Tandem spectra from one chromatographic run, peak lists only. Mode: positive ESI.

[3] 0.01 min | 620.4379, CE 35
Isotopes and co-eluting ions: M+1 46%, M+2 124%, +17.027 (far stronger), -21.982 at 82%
(89.060,285);
(89.863,121);
(121.065,159);
(133.086,237);
(150.938,116);
(233.190,192);
(241.940,103);
(277.216,138);
(491.286,144);
(588.982,120);
(603.410,337);
(620.440,1000)

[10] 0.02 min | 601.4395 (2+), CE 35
(122.835,80);
(133.086,334);
(134.089,83);
(142.312,87);
(169.971,78);
(171.049,81);
(173.461,1000);
(177.112,155);
(198.826,80);
(212.121,88);
(213.425,84);
(234.478,92);
(306.576,108);
(314.998,99);
(404.588,101);
(416.255,101);
(527.576,91);
(531.035,91);
(618.590,97);
(622.783,98);
(750.851,104);
(964.225,112)

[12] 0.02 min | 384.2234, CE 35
(87.044,408);
(117.091,1000);
(164.921,315);
(175.133,342);
(190.930,256);
(228.842,258);
(236.816,294);
(238.059,269);
(282.856,355);
(367.267,318)

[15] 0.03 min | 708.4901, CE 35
(89.060,297);
(120.109,130);
(133.087,195);
(246.886,132);
(259.031,114);
(277.217,175);
(368.824,163);
(379.285,149);
(383.143,210);
(438.988,128);
(439.207,518);
(495.270,570);
(535.858,133);
(551.331,287);
(607.395,442);
(663.458,644);
(691.465,181);
(708.500,1000)

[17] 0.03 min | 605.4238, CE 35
(244.056,69);
(258.075,71);
(267.713,76);
(293.007,79);
(404.896,69);
(605.424,1000)

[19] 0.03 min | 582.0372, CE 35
(89.060,783);
(96.991,439);
(105.952,421);
(133.086,1000);
(244.009,387);
(405.467,422);
(426.687,507);
(483.496,448);
(514.771,483);
(546.219,378)

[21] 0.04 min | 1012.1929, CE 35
(101.099,526);
(103.955,443);
(117.160,568);
(118.838,600);
(244.794,698);
(297.346,909);
(376.190,750);
(408.107,759);
(409.021,862);
(440.531,778);
(613.934,771);
(724.950,828);
(835.565,869);
(923.626,849);
(953.989,1000)

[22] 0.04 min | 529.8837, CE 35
(89.060,1000);
(104.032,653);
(118.111,757);
(135.091,804);
(175.037,694);
(293.994,776);
(307.806,695);
(428.985,732);
(448.134,822)

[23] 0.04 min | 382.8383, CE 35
(65.946,76);
(79.109,84);
(89.060,92);
(108.072,89);
(127.835,95);
(152.059,83);
(164.920,1000);
(284.869,150);
(352.231,89);
(381.038,91)

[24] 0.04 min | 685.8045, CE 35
(89.060,1000);
(115.881,304);
(133.086,382);
(177.112,480);
(322.955,372);
(365.000,294);
(367.162,308);
(530.629,347)

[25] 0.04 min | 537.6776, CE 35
(89.060,1000);
(184.947,478);
(210.767,458);
(247.747,490);
(256.957,519);
(309.202,544);
(337.854,508);
(460.435,543);
(489.167,584);
(507.901,625)

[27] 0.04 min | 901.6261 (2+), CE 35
(149.654,112);
(173.455,303);
(173.464,1000);
(177.112,145);
(292.299,131);
(527.401,141);
(603.533,445);
(939.561,153);
(1021.197,190);
(1505.044,141);
(1620.383,159)

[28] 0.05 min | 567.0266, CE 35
(89.060,378);
(92.031,308);
(133.085,474);
(159.015,322);
(164.920,319);
(189.212,315);
(205.075,347);
(294.878,1000);
(338.697,354);
(493.413,366)

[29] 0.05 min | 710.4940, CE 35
(89.060,1000);
(133.087,804);
(177.113,443);
(256.223,341);
(298.769,431);
(328.162,371);
(361.732,382);
(366.085,379);
(438.478,376);
(580.480,411);
(676.791,436)

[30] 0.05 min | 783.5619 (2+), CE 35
(173.461,1000);
(179.405,72);
(218.777,58);
(220.833,61);
(336.754,76);
(406.622,68);
(783.557,97);
(912.271,81);
(963.423,71);
(1095.856,74);
(1267.825,93)

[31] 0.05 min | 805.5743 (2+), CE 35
(147.335,265);
(147.342,192);
(147.354,430);
(147.364,620);
(147.373,277);
(173.455,586);
(173.465,1000);
(177.112,226);
(197.383,256);
(236.838,208);
(238.178,229);
(242.132,209);
(243.900,191);
(276.357,211);
(291.725,254);
(325.089,211);
(371.276,201);
(509.216,219);
(1034.739,243);
(1245.423,250);
(1478.850,248);
(1566.083,390)

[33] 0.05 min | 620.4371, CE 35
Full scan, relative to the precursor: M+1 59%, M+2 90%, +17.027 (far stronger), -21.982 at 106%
(89.060,204);
(115.059,117);
(133.086,373);
(277.216,404);
(280.245,135);
(386.978,148);
(401.141,133);
(410.109,126);
(440.180,137);
(603.412,337);
(620.440,1000)

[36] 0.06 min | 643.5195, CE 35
(87.044,397);
(89.060,1000);
(100.988,407);
(133.086,894);
(194.855,385);
(252.265,391);
(348.773,371);
(384.858,519);
(420.280,397);
(448.674,380);
(510.068,412);
(575.721,408);
(643.521,888)

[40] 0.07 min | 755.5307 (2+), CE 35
(162.674,61);
(173.462,1000);
(175.279,73);
(217.787,75);
(222.358,70);
(236.138,70);
(269.650,67);
(433.779,83);
(882.595,79)

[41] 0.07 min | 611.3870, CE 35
(163.830,891);
(178.170,962);
(203.803,1000);
(343.237,887);
(481.565,856);
(482.652,896)

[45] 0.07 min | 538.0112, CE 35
(86.067,268);
(89.060,1000);
(262.821,343);
(365.217,385);
(490.525,396)

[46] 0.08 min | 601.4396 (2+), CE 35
(110.330,88);
(117.091,96);
(118.029,101);
(133.086,551);
(135.492,110);
(144.299,113);
(164.920,165);
(169.267,123);
(169.467,114);
(173.455,580);
(173.465,1000);
(177.112,168);
(221.952,144);
(248.237,130);
(1062.377,182)

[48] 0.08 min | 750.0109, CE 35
(89.059,1000);
(89.976,392);
(103.883,332);
(135.869,453);
(160.928,539);
(253.748,683);
(257.287,619);
(664.261,680)

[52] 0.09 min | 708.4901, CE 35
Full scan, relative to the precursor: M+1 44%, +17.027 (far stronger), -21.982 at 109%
(89.060,334);
(118.878,128);
(129.970,135);
(133.086,217);
(169.896,125);
(238.128,135);
(257.842,122);
(277.217,143);
(282.243,111);
(383.144,278);
(396.422,120);
(439.207,384);
(495.271,859);
(551.334,327);
(607.396,371);
(629.410,136);
(663.459,805);
(691.471,197);
(708.499,1000)

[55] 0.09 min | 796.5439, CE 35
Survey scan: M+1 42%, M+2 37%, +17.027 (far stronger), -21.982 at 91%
(89.060,181);
(96.108,143);
(122.964,191);
(142.814,224);
(159.876,203);
(198.173,209);
(261.011,236);
(331.656,236);
(429.961,274);
(430.306,279);
(639.820,275);
(692.949,326);
(796.544,1000)

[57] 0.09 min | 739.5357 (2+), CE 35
(129.617,52);
(133.086,74);
(133.495,44);
(146.396,50);
(173.460,1000);
(246.644,72);
(254.022,56);
(259.053,53);
(350.316,63);
(654.488,65);
(693.523,66);
(877.658,75);
(924.874,68)

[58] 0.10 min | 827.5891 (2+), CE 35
(137.345,45);
(167.431,48);
(167.953,71);
(169.276,61);
(173.462,1000);
(174.453,51);
(180.435,64);
(187.926,53);
(204.153,53);
(213.071,65);
(269.116,64);
(299.121,61);
(367.651,76);
(468.152,70);
(821.446,78);
(865.327,74);
(908.872,76);
(1253.844,66)

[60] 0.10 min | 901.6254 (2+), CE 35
(146.354,110);
(152.510,133);
(153.445,118);
(161.253,119);
(163.535,115);
(173.460,1000);
(174.396,117);
(236.643,172);
(238.810,130);
(257.655,169);
(271.562,145);
(287.844,135);
(305.066,141);
(465.672,151);
(603.534,870);
(810.533,151);
(898.266,179)

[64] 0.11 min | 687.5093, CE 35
(87.044,605);
(89.060,1000);
(133.086,634);
(195.785,437);
(216.021,382);
(228.882,421);
(272.757,488);
(311.235,347);
(391.445,392)

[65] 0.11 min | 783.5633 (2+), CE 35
(146.132,52);
(149.164,54);
(150.771,52);
(152.267,52);
(158.180,58);
(169.978,55);
(173.461,1000);
(175.559,74);
(189.695,72);
(219.978,75);
(236.865,68);
(248.149,69);
(275.502,75);
(280.259,81);
(298.973,71);
(315.760,81);
(573.851,78);
(758.938,78);
(889.431,78);
(1520.207,78);
(1521.070,86);
(1545.405,94)

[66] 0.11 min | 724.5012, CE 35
(89.060,1000);
(133.087,977);
(148.936,542);
(200.834,624);
(236.221,602);
(294.685,603);
(307.195,610);
(405.420,558);
(625.556,629)

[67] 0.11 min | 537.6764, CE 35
(82.090,442);
(89.060,1000);
(101.921,390);
(133.086,549);
(145.855,412);
(148.122,450);
(362.823,464);
(531.326,507)

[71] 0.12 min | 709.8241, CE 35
(89.060,1000);
(99.882,298);
(106.923,335);
(131.170,318);
(133.086,374);
(150.993,304);
(152.021,315);
(157.881,329);
(282.165,400);
(366.770,364);
(440.210,472);
(496.274,440);
(498.694,321);
(608.396,414);
(664.459,682)

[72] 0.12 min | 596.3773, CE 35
(86.001,609);
(98.103,617);
(133.086,1000);
(233.289,542);
(248.951,576);
(313.364,597);
(349.295,619);
(390.893,613);
(516.032,661);
(565.137,562)

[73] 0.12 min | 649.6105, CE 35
(78.985,730);
(182.081,803);
(280.078,1000);
(281.240,747);
(320.340,750);
(462.482,905)

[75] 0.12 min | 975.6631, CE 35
(113.909,540);
(118.076,517);
(126.114,511);
(136.958,542);
(150.199,756);
(224.185,747);
(226.792,935);
(240.093,733);
(315.868,923);
(488.123,842);
(502.217,951);
(525.767,992);
(663.769,1000);
(895.248,979)

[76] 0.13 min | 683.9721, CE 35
(89.060,1000);
(122.944,931);
(177.112,751);
(184.785,689);
(213.975,687);
(314.281,670);
(445.004,699);
(540.741,795);
(566.495,720);
(590.489,743);
(629.885,795)

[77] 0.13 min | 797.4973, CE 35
(101.937,609);
(117.109,637);
(130.934,739);
(143.089,727);
(150.063,827);
(158.879,979);
(161.205,805);
(170.122,925);
(223.021,902);
(228.201,900);
(238.041,937);
(304.142,888);
(378.791,1000);
(537.211,959)

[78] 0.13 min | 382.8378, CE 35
(66.210,60);
(71.170,81);
(74.171,87);
(77.233,68);
(115.075,76);
(134.713,63);
(164.920,1000);
(173.461,494);
(284.868,79)

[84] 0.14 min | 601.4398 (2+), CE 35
(129.295,95);
(133.086,371);
(134.089,121);
(160.256,84);
(168.448,85);
(173.461,1000);
(176.123,91);
(177.112,250);
(179.065,100);
(199.215,89);
(211.249,85);
(265.927,89);
(330.851,96);
(340.722,98);
(363.497,121);
(414.171,103);
(415.298,102);
(450.952,106);
(623.692,102);
(649.322,110);
(691.034,94);
(900.806,103)

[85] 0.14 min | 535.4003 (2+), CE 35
(117.091,130);
(133.086,770);
(147.340,134);
(147.349,269);
(147.359,426);
(147.369,207);
(147.378,207);
(147.387,128);
(153.033,110);
(173.460,1000);
(174.509,124);
(176.402,128);
(177.112,390);
(198.259,110);
(199.125,176);
(221.138,297);
(221.640,166);
(246.427,135);
(276.195,141);
(290.542,134);
(582.741,132);
(830.306,158)

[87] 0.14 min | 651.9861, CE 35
(87.044,284);
(89.060,790);
(133.086,1000);
(177.112,373);
(486.204,323);
(628.505,305)

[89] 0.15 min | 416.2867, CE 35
(89.059,1000);
(101.118,502);
(133.086,838);
(187.812,551)

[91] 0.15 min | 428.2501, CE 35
(89.060,716);
(103.039,1000);
(129.847,607);
(129.856,607);
(133.086,725);
(164.921,696);
(197.207,544)

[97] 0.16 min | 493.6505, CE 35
(89.059,1000);
(120.136,354);
(125.105,351);
(133.086,726);
(152.141,360);
(269.964,335);
(270.295,362);
(305.709,421);
(310.667,397)

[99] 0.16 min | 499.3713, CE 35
(84.013,420);
(89.060,744);
(89.987,387);
(96.906,425);
(96.910,473);
(119.896,454);
(133.086,591);
(163.158,367);
(164.920,419);
(183.893,414);
(214.074,478);
(248.067,403);
(294.879,1000);
(303.188,446);
(413.680,490);
(479.298,570)

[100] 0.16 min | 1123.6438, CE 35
(109.847,466);
(110.973,563);
(115.120,447);
(121.065,493);
(144.976,575);
(161.841,604);
(165.110,639);
(228.161,898);
(409.988,735);
(425.733,822);
(502.006,732);
(666.215,878);
(1110.443,1000)

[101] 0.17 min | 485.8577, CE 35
(71.036,468);
(71.085,553);
(89.060,1000);
(133.086,723);
(191.135,474);
(204.823,475)

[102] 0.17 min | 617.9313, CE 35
(89.059,1000);
(114.139,745);
(116.029,704);
(136.960,637);
(167.144,634);
(360.244,745);
(430.974,677);
(506.043,750)

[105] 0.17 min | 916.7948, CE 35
(114.075,579);
(115.054,559);
(115.918,750);
(164.128,753);
(185.009,1000);
(197.160,759);
(210.895,783);
(211.983,851);
(253.268,943);
(307.132,969);
(388.098,988);
(712.189,973)

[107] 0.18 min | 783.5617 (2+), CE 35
(133.086,56);
(143.534,47);
(155.831,44);
(171.961,54);
(173.461,1000);
(189.373,51);
(189.762,54);
(197.034,55);
(216.367,53);
(230.883,67);
(240.702,54);
(250.319,57);
(280.333,69);
(341.541,57);
(344.913,63);
(360.589,61);
(464.949,86);
(519.964,57);
(1328.663,71);
(1522.066,88)

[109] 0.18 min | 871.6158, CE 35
(101.882,486);
(110.097,530);
(125.975,685);
(126.831,747);
(260.040,910);
(409.373,965);
(476.020,1000);
(516.329,895)

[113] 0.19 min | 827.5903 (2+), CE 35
(136.919,53);
(146.730,50);
(172.934,67);
(173.460,1000);
(177.243,61);
(178.571,55);
(275.178,71);
(354.650,68);
(488.200,80);
(565.334,69);
(709.713,78);
(800.823,67);
(881.595,69);
(1054.860,74);
(1347.784,71)

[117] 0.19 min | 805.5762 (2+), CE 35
(134.683,127);
(137.933,136);
(169.735,137);
(172.788,137);
(173.456,905);
(173.466,1000);
(176.887,161);
(186.903,161);
(220.729,149);
(351.816,198);
(363.164,201);
(498.567,162);
(801.528,170);
(1566.079,296)

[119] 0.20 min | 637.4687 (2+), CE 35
(119.081,46);
(120.373,48);
(121.052,49);
(133.086,79);
(140.638,55);
(155.707,57);
(164.071,67);
(172.619,63);
(173.461,1000);
(190.905,81);
(211.159,70);
(214.182,87);
(257.578,73);
(291.507,75);
(304.588,81);
(520.225,77);
(556.977,79);
(566.257,74);
(593.465,75)

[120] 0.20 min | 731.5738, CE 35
(89.060,1000);
(93.100,326);
(133.086,665);
(177.114,442);
(215.248,357);
(281.757,357);
(313.842,332);
(478.824,371);
(731.581,460)

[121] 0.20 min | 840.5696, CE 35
(89.923,101);
(98.914,109);
(102.060,119);
(215.919,218);
(227.201,560);
(234.022,191);
(333.702,226);
(336.714,250);
(615.537,216);
(640.646,230);
(659.981,233);
(835.772,211);
(840.569,1000)

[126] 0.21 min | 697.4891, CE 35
(89.059,1000);
(113.963,903);
(116.090,746);
(182.165,836);
(264.990,993);
(356.681,871);
(384.017,815);
(398.413,751);
(694.520,906)

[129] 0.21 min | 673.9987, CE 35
(89.060,992);
(103.039,356);
(133.086,1000);
(166.056,283);
(171.018,283);
(177.112,626);
(651.585,305)

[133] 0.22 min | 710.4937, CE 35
(89.060,942);
(101.888,423);
(133.087,1000);
(164.921,569);
(194.094,432);
(205.984,549);
(271.106,418);
(456.525,507);
(514.295,479);
(518.515,514);
(545.006,451);
(611.660,438);
(612.249,401);
(690.872,510)

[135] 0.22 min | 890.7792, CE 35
(116.968,502);
(119.974,566);
(125.123,534);
(134.135,629);
(266.236,744);
(294.787,961);
(327.065,890);
(347.900,772);
(349.424,779);
(513.747,989);
(567.634,927);
(627.261,833);
(782.529,1000)

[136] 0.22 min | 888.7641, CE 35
(98.104,420);
(103.123,371);
(108.963,450);
(133.086,637);
(138.844,613);
(157.886,634);
(252.891,655);
(260.910,854);
(284.025,769);
(323.220,852);
(330.400,1000);
(450.158,850);
(540.534,802)

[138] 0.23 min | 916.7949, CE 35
(99.006,509);
(103.086,553);
(131.983,673);
(167.987,826);
(226.940,795);
(241.025,838);
(315.225,773);
(398.237,977);
(626.238,1000);
(730.188,971)

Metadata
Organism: Homo sapiens
Acquired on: Obitrap ID-X Tribrid
Time: 834 days post-mortem
Method: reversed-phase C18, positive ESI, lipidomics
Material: tibial bone
Clinical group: deceased body donor
Decomposition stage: Skeletonised
Dataset: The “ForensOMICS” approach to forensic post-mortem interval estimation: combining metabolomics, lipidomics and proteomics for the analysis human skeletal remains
